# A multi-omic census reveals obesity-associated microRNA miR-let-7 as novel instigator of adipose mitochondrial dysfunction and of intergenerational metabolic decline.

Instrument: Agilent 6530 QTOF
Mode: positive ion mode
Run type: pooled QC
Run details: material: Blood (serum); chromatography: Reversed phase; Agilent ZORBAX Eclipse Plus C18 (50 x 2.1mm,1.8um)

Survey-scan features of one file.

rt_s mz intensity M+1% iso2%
60 104.070 3.8e3 - -
60 285.127 2.1e3 - -
60 515.019 1.4e3 - -
60 533.277 1.1e3 - -
60 212.020 1.1e3 - -
60 298.100 1.1e3 - -
60 334.121 8.4e2 - -
61 115.038 3.3e3 - -
61 365.105 1.2e3 - -
61 298.105 1.2e3 - -
61 282.176 1.0e3 - -
61 335.100 8.3e2 - -
61 133.170 8.0e2 - -
61 58.066 1.7e3 - -
61 160.034 1.2e3 - -
61 112.896 1.2e3 - -
61 446.675 7.9e2 - -
61 181.023 1.8e3 - -
61 185.042 1.6e3 - -
61 244.078 1.4e3 - -
61 173.041 1.3e3 - -
61 178.124 8.5e2 - -
62 244.081 1.4e3 - -
62 206.045 1.2e3 - -
62 285.980 7.5e2 - -
62 273.047 1.9e3 - -
62 158.919 7.4e2 - -
62 398.753 7.2e2 - -
62 121.168 1.5e3 - -
62 221.032 1.3e3 - -
63 380.212 1.4e3 - -
63 159.113 1.0e3 - -
63 171.073 9.1e2 - -
63 396.755 7.7e2 - -
63 265.139 4.3e3 12 -
63 250.152 4.0e3 - -
63 188.128 2.9e3 - -
63 129.078 2.6e3 - -
63 402.941 2.0e3 - -
63 382.218 1.1e3 - -
63 520.858 1.1e3 - -
63 232.141 7.9e2 - -
63 576.817 7.8e2 - -
63 458.709 7.6e2 - -
63 462.901 7.1e2 - -
63 156.074 2.4e3 - -
63 206.895 1.4e3 - -
63 98.060 9.9e2 - -
63 207.017 9.2e2 - -
63 460.900 8.9e2 - -
63 404.939 7.9e2 - -
63 347.022 7.8e2 - -
64 180.897 1.5e3 - -
64 208.892 1.2e3 - -
64 340.797 1.1e3 - -
64 380.938 8.8e2 - -
64 190.143 4.1e3 - -
64 155.056 2.4e3 - -
64 222.881 2.4e3 - -
64 280.842 2.0e3 - -
64 282.838 1.4e3 - -
64 189.157 1.1e3 - -
64 255.098 1.0e3 - -
64 456.712 9.4e2 - -
64 238.856 9.0e2 - -
64 578.820 8.7e2 - -
64 247.128 8.2e2 - -
64 194.116 8.0e2 - -
64 344.985 1.7e3 - -
64 120.988 1.6e3 - -
64 118.204 1.3e3 - -
64 224.877 1.1e3 - -
64 434.695 7.0e2 - -
65 64.081 2.1e3 - -
65 145.053 1.4e3 - -
65 127.042 8.5e2 - -
65 119.017 2.7e3 - -
65 271.040 1.6e3 - -
65 247.021 1.2e3 - -
65 338.799 9.0e2 - -
65 150.113 2.8e3 - -
65 293.175 1.7e3 - -
65 259.095 1.3e3 - -
65 649.880 7.5e2 - -
65 152.030 7.2e2 - -
66 449.994 4.1e3 - -
66 565.908 1.1e3 - -
66 625.864 9.8e2 - -
66 465.150 7.7e2 - -
66 134.115 7.6e2 - -
66 511.985 2.6e3 - -
66 507.951 2.6e3 17 64
66 408.011 2.2e3 - -
66 490.006 1.6e3 - -
66 761.076 1.5e3 35 -
66 216.922 1.4e3 - -
66 142.049 1.4e3 - -
66 128.105 9.2e2 - -
66 707.829 8.8e2 - -
66 258.110 7.5e2 - -
